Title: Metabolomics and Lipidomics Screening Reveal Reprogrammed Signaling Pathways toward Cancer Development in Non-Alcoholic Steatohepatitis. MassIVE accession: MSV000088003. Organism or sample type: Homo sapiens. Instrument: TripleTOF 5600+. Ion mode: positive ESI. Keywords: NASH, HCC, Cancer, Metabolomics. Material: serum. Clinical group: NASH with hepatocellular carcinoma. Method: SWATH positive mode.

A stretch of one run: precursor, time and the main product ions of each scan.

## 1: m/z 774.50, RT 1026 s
227.1975 16
518.3225 27
519.3254 13
534.2933 100
535.2911 23
558.2960 15
610.2296 9
616.1826 19
617.1763 14
751.4443 19
753.4959 16
754.4661 12
756.1061 13
756.3471 9
758.2071 13
758.2398 10
758.4701 11
759.2233 13
760.2191 25
761.1895 14
763.5004 21
763.9911 14
764.4929 9
765.4467 13
767.4541 39
768.4642 19
769.4644 21
772.4010 10

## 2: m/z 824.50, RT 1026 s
459.2398 7
475.2189 14
496.3426 6
518.3173 53
519.3224 24
534.2923 100
535.2875 32
536.2908 14
537.3047 5
551.4966 9
558.2942 14
616.1758 12
805.4163 5
806.5385 8
807.4351 6
807.5435 9
808.0178 5
808.4874 15
808.5754 5
809.3761 5
809.5073 14
810.5046 10
813.5187 5
814.6735 5
815.3669 5
817.4298 6
818.4904 7
819.5162 9

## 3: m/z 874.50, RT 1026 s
475.2136 9
518.3141 27
519.3195 9
520.3257 8
534.2908 100
535.2925 33
536.2954 8
542.3271 8
558.2943 12
559.2896 7
616.1735 23
616.4261 4
617.1849 15
627.5557 5
660.4524 5
853.4531 6
856.4526 5
856.5371 10
860.5612 5
862.0134 7
866.4546 9
866.7938 5
868.4669 7
869.4627 5
869.6007 5
871.5029 5
872.3728 7
872.6160 4

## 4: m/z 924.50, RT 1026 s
475.2297 13
496.3419 6
518.3210 31
519.3320 7
534.2950 100
535.3002 37
536.2937 17
558.2863 12
616.1721 14
617.1805 9
754.3423 7
902.2783 7
902.3634 6
904.4390 7
904.7178 9
905.2864 6
905.4289 6
906.4284 6
907.9608 7
908.5176 7
910.5772 7
911.5278 6
913.4226 9
916.3756 7
916.9794 8
920.5814 6
921.9959 12
922.6800 6

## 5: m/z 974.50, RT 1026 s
475.2214 11
496.3436 16
497.3472 9
518.3244 36
519.3255 13
534.2963 100
535.3000 34
536.3026 15
558.3005 11
560.3028 5
614.2472 6
616.1790 10
617.1791 7
904.1973 5
951.4915 8
953.1588 10
954.2072 7
957.3820 7
957.9744 7
959.5328 8
960.6063 5
963.6333 7
964.3579 5
965.5584 8
966.3342 7
967.5868 6
970.4751 5
972.5525 5

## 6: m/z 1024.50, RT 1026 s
475.2195 9
496.3515 11
518.3217 29
519.3250 6
520.3474 6
534.2968 100
535.2961 32
536.2952 9
542.3197 6
558.2953 13
616.1882 8
1003.6463 7
1004.5831 7
1007.8686 7
1009.5326 7
1011.5857 6
1012.6127 7
1013.6453 50
1014.6498 32
1015.4421 7
1015.6516 68
1016.3780 5
1016.6726 38
1017.6665 10
1020.3518 11
1020.5487 6
1021.6885 5
1021.8766 8

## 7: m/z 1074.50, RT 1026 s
475.2162 6
496.3371 14
518.3230 23
534.2994 100
535.2971 25
536.2952 11
558.2995 17
616.1837 9
1051.5249 7
1051.9362 8
1053.6329 22
1054.4988 9
1054.6328 15
1055.6128 14
1059.6670 8
1060.6017 6
1061.5232 12
1061.6558 15
1062.6497 21
1063.6218 6
1063.6996 6
1064.6597 7
1067.5725 7
1068.3330 8
1069.5673 9
1071.3910 6
1071.6221 9
1072.4359 6

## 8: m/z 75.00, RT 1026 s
51.0212 5
53.0015 13
53.0381 10
55.0529 8
56.0483 5
58.0305 6
58.8743 9
59.0482 100
60.0431 10
60.0779 7
61.0262 4
69.0436 17
70.0628 6
72.0804 7

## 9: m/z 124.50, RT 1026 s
55.0181 6
57.0711 6
58.0656 53
59.0497 48
59.0730 22
65.0382 30
66.0444 6
67.0516 9
72.0813 14
73.0660 15
77.0375 10
79.0518 7
81.0748 7
91.0536 7
93.0588 13
98.0776 6
100.0754 13
106.0619 10
107.0643 6
109.0063 6
109.0862 10
114.0924 12
115.0518 8
118.0866 100
120.0839 8
121.0281 10
121.0741 8
122.0955 16

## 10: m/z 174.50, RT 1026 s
59.0499 11
73.0637 15
77.0378 13
93.0658 20
102.0908 16
105.0713 21
107.0489 12
117.0542 11
121.0297 12
133.0665 20
135.0454 51
135.1095 18
149.0235 53
149.1105 14
151.1135 11
152.0612 18
154.0763 12
156.0856 19
157.0895 14
158.0972 25
158.1546 100
159.0734 15
161.1324 12
162.1236 19
163.0401 27
163.1244 18
170.1001 20
171.1042 11

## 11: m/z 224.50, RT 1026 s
55.0552 13
67.0557 13
69.0703 13
73.0661 15
83.0855 14
91.0532 23
93.0699 17
95.0862 16
112.8963 14
133.0986 16
135.0455 17
140.9998 18
143.0820 13
149.0246 80
159.0697 28
165.0560 26
173.0863 14
177.1287 18
200.2033 28
204.1471 13
205.1564 100
206.1668 26
207.1673 28
209.1549 19
214.0938 17
217.1145 13
219.1783 13
220.1797 37

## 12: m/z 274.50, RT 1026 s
57.0695 3
121.0266 6
135.0415 9
149.0224 100
150.0264 12
153.0539 5
167.0698 6
197.1186 5
201.0426 4
205.0870 7
223.1323 81
224.1364 16
253.1855 3
256.2986 10
265.1421 17
266.1477 3
270.3112 4

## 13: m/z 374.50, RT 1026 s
103.0737 27
112.8957 24
129.0552 24
133.0916 22
147.0693 21
149.0215 100
175.1362 29
266.9967 27
329.2411 24
333.2489 24
339.2311 28
343.2142 30
345.2429 29
351.1931 53
352.2657 24
353.2069 30
354.2860 27
355.0716 83
361.1747 29
365.1562 30
365.2418 30
365.2914 56
366.2626 24
367.1606 32
367.2082 24
367.2389 47
371.1145 40
372.3082 56

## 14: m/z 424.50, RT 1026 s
185.1166 40
357.2782 42
369.2852 28
373.2793 29
379.2642 27
385.2836 27
387.3000 27
389.2798 33
397.3062 38
402.2088 26
403.2406 58
403.3308 33
404.2700 30
405.2634 34
406.2682 62
408.3222 90
409.1880 37
409.3316 40
410.3207 43
414.2990 28
415.3106 26
416.3100 34
417.1024 30
417.3108 37
418.3647 36
419.2145 26
421.2315 47
422.3277 100

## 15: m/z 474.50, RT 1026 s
124.9984 5
184.0716 100
185.0750 22
186.0757 3
313.2722 4
466.3066 4

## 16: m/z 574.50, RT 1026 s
104.1052 9
184.0722 13
227.1987 5
466.2962 26
467.2931 8
468.2951 4
487.2621 5
496.3321 12
499.2220 27
500.2219 8
507.2514 5
518.3236 12
523.2170 8
534.2933 7
555.2090 6
558.2932 100
559.2968 32
560.2960 20
561.2997 7
562.2908 9
563.3105 7
564.3195 4
566.3195 10
567.3214 9
568.3387 13
569.3345 5
570.3610 7
572.4293 6

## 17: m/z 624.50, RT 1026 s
355.0679 8
356.0691 3
475.2230 5
504.2501 3
534.2939 20
535.3004 8
557.1623 9
558.1593 4
606.3002 3
608.2273 4
610.1822 12
611.1815 9
612.1808 5
614.1782 9
616.1754 100
617.1791 47
618.1797 11

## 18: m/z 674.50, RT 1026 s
227.1992 11
313.1558 8
341.0174 4
429.0901 6
431.0844 4
457.1932 4
459.1983 4
475.2253 6
495.1646 4
534.2991 36
535.2955 8
536.2979 5
610.1434 7
614.1804 9
616.1773 100
617.1792 51
618.1876 9
638.1734 5
652.4238 4
654.1375 29
655.1383 8
656.1763 5
661.2883 69
662.1709 5
662.2829 31
663.2887 12
667.4203 4
672.1579 8

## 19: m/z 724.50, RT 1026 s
131.0702 16
184.0739 73
227.1990 43
475.2191 40
479.3215 15
518.3223 30
534.2991 100
535.3001 36
536.2974 20
558.3102 15
611.1423 24
612.1427 18
616.1783 54
617.1763 33
655.1309 50
656.1380 23
701.1493 44
702.1442 18
702.2618 17
702.5726 16
703.5832 36
704.5720 14
705.4213 18
707.4601 29
708.1226 18
711.4554 18
713.2973 15
719.4792 32

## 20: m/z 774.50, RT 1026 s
184.0712 8
227.2026 15
459.2525 11
475.2239 10
518.3214 44
534.2916 100
535.2949 19
536.2922 16
558.2870 12
559.2850 8
616.1761 24
617.1768 10
751.4603 19
752.4688 20
755.4645 8
756.3885 9
758.2208 32
758.5573 14
759.2379 11
761.2540 10
762.4201 11
762.5103 12
763.4775 15
767.4509 27
768.3402 9
768.4641 10
769.4744 22
770.5411 10

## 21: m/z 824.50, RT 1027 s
475.2199 15
518.3181 57
519.3214 14
520.3388 7
534.2938 100
535.2961 28
536.2988 12
558.2969 8
616.1738 11
617.1718 8
678.1203 4
801.5740 4
802.4294 6
805.4364 4
805.5292 4
807.5250 6
808.5011 16
809.5002 11
810.5163 6
811.4486 5
813.3892 4
817.4079 4
817.4975 4
818.5093 9
818.5763 6
821.0370 4
822.4418 4
824.4901 5

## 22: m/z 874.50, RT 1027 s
459.2391 5
475.2229 19
496.3453 5
518.3194 29
519.3201 16
534.2952 100
535.2973 29
536.3013 15
537.3044 5
542.3185 9
558.2905 13
577.5169 5
582.2898 6
616.1735 22
617.1790 11
850.5143 6
851.5334 6
854.4452 6
855.0024 7
856.0464 6
857.5964 6
858.0770 6
860.0365 6
861.4774 6
862.5460 6
866.4888 5
868.4738 5
871.5177 5

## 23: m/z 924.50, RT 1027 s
475.2237 15
496.3494 7
518.3233 31
519.3237 11
534.2975 100
535.2958 27
536.3003 15
558.3006 12
614.1852 5
616.1855 12
617.1806 6
903.4904 7
903.9442 6
905.4808 6
905.9512 9
906.4539 6
906.6571 7
907.4778 6
908.2438 8
908.4613 11
909.9589 7
910.2507 9
911.4261 9
916.5410 5
921.2966 6
922.0160 8
922.3844 5
922.9954 5

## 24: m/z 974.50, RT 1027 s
184.0732 5
475.2213 6
496.3387 25
497.3383 5
518.3157 39
519.3199 13
534.2958 100
535.2950 26
536.2959 15
558.2994 12
559.2978 5
582.3035 6
616.1675 7
951.0759 6
958.3313 6
960.1462 4
963.9083 6
965.4744 7
965.5395 6
966.5820 10
968.3309 4
969.3185 5
970.4350 5
970.5045 5
970.8418 5
971.6290 4
972.1869 6
972.6291 9

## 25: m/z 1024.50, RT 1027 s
475.2223 13
496.3338 9
518.3148 31
519.3207 8
520.3378 6
534.2915 100
535.2944 35
536.2881 16
558.2898 12
616.1795 12
1000.6360 7
1001.3067 5
1002.5593 11
1003.6461 7
1003.9271 6
1004.6364 5
1008.6113 6
1010.5632 5
1013.4674 8
1013.6400 36
1014.6528 26
1015.6624 29
1016.4290 8
1016.6116 11
1016.6779 22
1017.6506 7
1017.7104 6
1022.8238 7

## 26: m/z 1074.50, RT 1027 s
475.2251 10
496.3387 13
497.3498 8
518.3234 15
519.3282 8
534.2949 100
535.2949 26
536.3037 11
558.2940 16
559.2808 7
560.2882 8
582.2908 10
616.1675 15
1052.5238 11
1052.8134 8
1053.6333 25
1054.3285 9
1054.6536 16
1057.3285 8
1058.0690 8
1058.7050 8
1061.5159 9
1063.6257 7
1066.6720 6
1067.5425 8
1070.4620 11
1070.6621 11
1072.5052 7

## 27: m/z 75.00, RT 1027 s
53.0005 15
53.0378 9
54.0313 4
55.0564 5
56.0499 3
59.0482 100
60.0483 13
60.0812 4
61.0269 4
65.0363 3
69.0407 27
70.0668 11

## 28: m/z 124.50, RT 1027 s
53.0382 4
57.0578 5
58.0644 50
59.0488 17
59.0704 18
60.0466 5
65.0375 13
67.0519 5
72.0778 7
73.0639 9
77.0399 13
80.0518 6
81.0623 5
91.0501 10
93.0617 5
103.9517 4
106.0638 6
108.0771 15
109.0060 8
111.0877 6
118.0569 4
118.0858 100
119.0892 7
120.0818 5
121.0289 13
121.0772 10
122.0303 5
122.0944 9

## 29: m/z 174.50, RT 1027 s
57.0693 12
73.0636 13
79.0550 10
84.9596 11
91.0537 20
102.0910 14
105.0703 13
107.0496 34
115.0512 17
117.0606 10
128.0624 11
133.0655 16
135.0448 41
135.1033 18
149.0226 47
150.0293 14
151.1085 10
156.0769 11
158.0978 17
158.1528 100
159.1563 15
161.1039 13
162.1128 17
163.0365 11
163.1185 10
164.1186 10
168.0716 13
172.0873 11

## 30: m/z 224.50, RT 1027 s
73.0637 11
77.0377 17
91.0545 19
93.0695 23
129.0677 16
135.0425 13
141.0005 16
149.0219 85
157.0949 15
159.0645 30
165.0528 18
165.1254 26
173.0818 14
177.0556 22
182.0841 11
193.1615 13
200.1992 36
205.1568 100
206.1632 22
207.1628 13
208.1682 12
214.0918 18
217.1065 23
217.1636 15
219.1742 20
220.1819 32
221.1794 12
222.1093 13

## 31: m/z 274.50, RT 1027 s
57.0687 6
121.0287 4
135.0446 10
149.0221 100
150.0249 15
153.0541 5
167.0696 9
197.1156 3
201.0473 4
205.0844 4
223.1319 99
224.1373 17
256.2980 10
265.1426 17
266.1488 4
270.3155 5

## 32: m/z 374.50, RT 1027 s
59.0507 20
103.0746 25
105.0711 25
129.0562 21
133.0945 21
135.1152 18
149.0234 100
175.1340 31
249.1163 19
267.0081 22
319.2660 24
327.2516 21
333.2325 36
345.2390 24
351.1913 24
353.2479 24
354.2916 38
355.2446 20
363.1646 20
363.2529 22
365.2858 38
367.1770 18
367.2304 21
369.2837 19
370.2171 18
371.1156 43
371.3123 21
372.3098 32

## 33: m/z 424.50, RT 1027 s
112.8953 27
131.0682 26
149.0228 36
171.1350 26
185.1119 28
369.2756 34
373.2792 24
388.2601 27
391.2926 35
393.2841 25
400.3511 33
403.2431 34
403.3148 35
406.2682 29
407.2511 61
408.3205 100
409.3255 30
410.3181 39
411.2602 28
412.2831 28
415.2868 44
415.3275 31
416.3152 30
417.2670 28
420.3261 24
421.2424 38
421.3062 28
422.3246 77

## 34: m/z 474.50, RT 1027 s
86.0946 5
124.9979 8
184.0710 100
185.0746 22
186.0757 4
313.2725 5
466.3049 5

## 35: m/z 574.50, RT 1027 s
104.1071 12
184.0729 24
227.2002 8
466.3007 41
467.3002 16
496.3424 31
497.3510 10
499.2220 22
501.3344 11
507.2487 8
518.3205 11
520.3438 11
523.2296 8
534.2919 7
555.2715 6
557.2850 7
558.2971 100
559.2992 35
560.2985 15
561.3070 7
562.2974 14
563.3080 7
564.3083 6
566.3232 8
567.3115 7
568.3383 21
569.3459 11
570.3669 6

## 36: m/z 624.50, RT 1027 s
355.0677 5
475.2180 5
534.2929 22
535.2995 7
557.1642 9
558.1631 4
558.3001 3
608.2241 5
610.1840 12
611.1805 7
612.1844 4
614.1831 10
615.1906 3
616.1775 100
617.1827 42
618.1830 10

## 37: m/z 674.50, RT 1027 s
227.1995 15
313.1539 7
355.0756 4
429.0908 7
475.2241 7
534.2960 38
535.2999 11
536.2962 7
610.1445 10
614.1910 10
616.1815 100
617.1832 59
618.1786 12
638.1729 5
651.3821 6
653.3609 6
654.1279 34
655.1366 9
661.1815 8
661.2903 65
662.1755 5
662.2855 23
663.2941 10
666.1830 5
667.3986 4
668.1859 5
668.4372 5
672.1602 8

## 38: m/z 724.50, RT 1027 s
184.0725 42
227.1975 31
475.2147 24
518.3188 21
534.2922 100
535.2974 31
536.3036 15
558.3010 13
611.1483 17
612.1497 11
616.1795 34
617.1870 16
654.1393 15
655.1323 46
656.1266 14
673.1448 12
689.3920 10
701.1379 15
701.2158 16
701.5542 12
703.5767 23
704.5980 17
707.3940 17
709.3879 14
710.1221 12
713.3799 10
718.4102 13
719.4752 15

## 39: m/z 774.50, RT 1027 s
184.0714 9
227.1991 16
459.2454 10
475.2199 13
518.3214 45
519.3279 15
534.2959 100
535.3029 20
536.2946 13
616.1790 21
617.1729 10
657.3719 10
751.4659 15
752.4507 13
754.4321 8
755.4584 8
756.4995 9
758.2229 11
759.2281 12
760.2282 9
762.5264 14
763.4957 11
763.9898 18
764.5021 8
765.3871 10
767.4639 41
768.4637 27
769.4345 14

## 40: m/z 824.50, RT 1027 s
459.2495 5
475.2313 10
476.2296 4
496.3445 7
518.3261 59
519.3270 22
532.6103 7
534.3011 100
535.3005 30
536.2938 13
558.2886 6
616.1865 15
802.5842 5
806.2888 4
806.9554 6
807.5358 7
808.0391 4
808.4995 17
809.5107 10
810.5082 11
812.5001 7
814.0562 4
814.4678 4
816.5007 5
818.5127 4
818.5797 6
820.5901 5
822.4645 6

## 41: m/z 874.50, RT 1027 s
459.2471 5
475.2277 12
476.2237 5
496.3392 7
497.3435 5
518.3257 36
519.3262 7
534.2986 100
535.2965 23
536.2959 14
546.3011 5
558.2960 9
579.5308 5
614.1854 5
616.1736 18
617.1854 8
851.3041 6
851.4845 6
854.3918 6
855.5062 5
857.4135 6
863.6150 5
866.4568 8
868.4692 10
869.4832 5
870.4545 5
871.4276 7
871.5300 6

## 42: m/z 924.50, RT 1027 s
304.2999 6
475.2191 11
496.3393 9
518.3182 24
519.3322 9
534.2978 100
535.3022 34
536.3071 14
558.2990 9
559.3041 5
582.2920 7
608.2323 4
616.1799 15
617.1854 7
692.3727 6
901.5710 6
903.4449 5
905.9956 7
906.3026 8
907.2754 5
908.9985 5
909.5876 5
914.5667 8
916.3737 5
917.5351 7
920.6250 6
921.5011 10
921.9897 5

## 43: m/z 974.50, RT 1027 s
184.0725 5
475.2213 13
496.3380 24
497.3498 5
518.3232 34
519.3237 13
520.3322 4
534.2929 100
535.2998 28
536.2961 12
537.2831 5
558.2960 8
616.1774 13
616.4099 4
617.1876 5
952.4949 5
957.4831 5
958.5699 6
960.2062 6
960.5887 4
962.4230 6
964.3473 6
965.5303 6
966.3662 4
968.5909 6
969.4767 6
972.4429 4
972.5920 4

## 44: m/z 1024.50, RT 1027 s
475.2179 5
496.3481 8
518.3145 23
519.3151 9
534.2969 100
535.2970 29
536.2941 17
558.2846 5
559.2936 6
616.1786 11
1002.5078 6
1003.6708 8
1004.6695 9
1006.5312 5
1006.6703 5
1008.3896 5
1008.5829 5
1009.5695 5
1011.5128 5
1013.3574 5
1013.6469 41
1014.6547 37
1015.6676 43
1016.6807 21
1017.3534 6
1017.5792 8
1019.5948 5
1022.1337 6

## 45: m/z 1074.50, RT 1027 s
475.2201 13
496.3445 15
518.3220 23
519.3102 8
534.2953 100
535.2964 28
536.2919 18
558.2963 13
616.1857 11
1051.0569 7
1052.7454 7
1053.5588 8
1053.6337 31
1054.3494 10
1054.6317 9
1055.6340 8
1056.8116 7
1059.5662 7
1059.6764 8
1060.3513 16
1061.4969 7
1062.5878 9
1063.6115 10
1063.7223 8
1066.6140 9
1066.8450 16
1068.7321 7
1070.6970 7

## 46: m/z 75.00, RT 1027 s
51.0230 4
53.0013 13
53.0379 4
55.0558 3
58.0301 4
59.0498 100
60.0424 7
60.0831 3
61.0302 9
69.0440 40
70.0611 6
72.0805 6

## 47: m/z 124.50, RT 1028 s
55.0525 8
56.0472 8
57.0594 8
58.0644 92
59.0476 30
59.0700 24
65.0379 26
67.0504 7
70.0634 7
72.0795 24
73.0651 13
77.0363 13
79.0539 6
81.0690 14
89.0568 7
91.0519 16
93.0593 10
96.0773 8
108.0821 9
109.0095 8
109.0832 6
114.0873 7
118.0853 100
119.0880 8
120.0837 7
121.0269 23
121.0905 10
122.0890 16

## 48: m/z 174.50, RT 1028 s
55.0548 15
57.0690 17
59.0489 14
67.0541 15
73.0627 13
77.0397 17
81.0694 15
89.0583 15
91.0538 23
93.0670 13
102.0902 17
105.0717 16
107.0471 14
107.0832 13
117.0663 21
118.0848 22
124.0841 18
133.0655 12
135.0449 56
135.1005 25
143.0869 13
146.0865 13
149.0259 58
156.0839 24
158.1555 100
163.0399 26
168.1424 13
170.0934 15

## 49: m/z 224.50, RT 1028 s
57.0686 22
73.0638 20
77.0374 24
81.0678 19
91.0536 26
93.0674 35
95.0846 17
129.0663 25
135.0438 18
135.0798 20
140.9986 21
145.1010 18
149.0221 100
150.0278 19
159.0666 26
160.0707 21
165.0563 34
165.1277 23
177.1308 18
200.2014 35
205.1581 98
206.1591 17
207.1608 22
214.0913 16
217.1036 22
219.1731 18
220.1804 37
222.1166 16

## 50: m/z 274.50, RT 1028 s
57.0692 5
121.0291 4
135.0419 6
149.0228 100
150.0260 8
153.0529 4
167.0692 8
168.0693 3
197.1182 4
201.0452 3
205.0881 6
209.1159 3
223.1329 86
224.1348 16
256.2994 8
265.1448 20
266.1487 5
270.3134 6

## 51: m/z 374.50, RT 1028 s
103.0768 30
129.0555 29
149.0243 100
175.1329 25
266.9949 35
301.2556 22
319.2621 26
325.2385 24
333.2415 41
337.2605 47
343.2367 31
351.1936 72
352.2179 31
353.2035 25
354.2953 39
355.0775 54
356.0794 29
357.2801 22
359.2273 29
365.2930 56
366.3015 25
367.1950 39
369.1548 26
369.2756 28
370.2547 31
371.1271 31
371.2357 30
372.3116 38
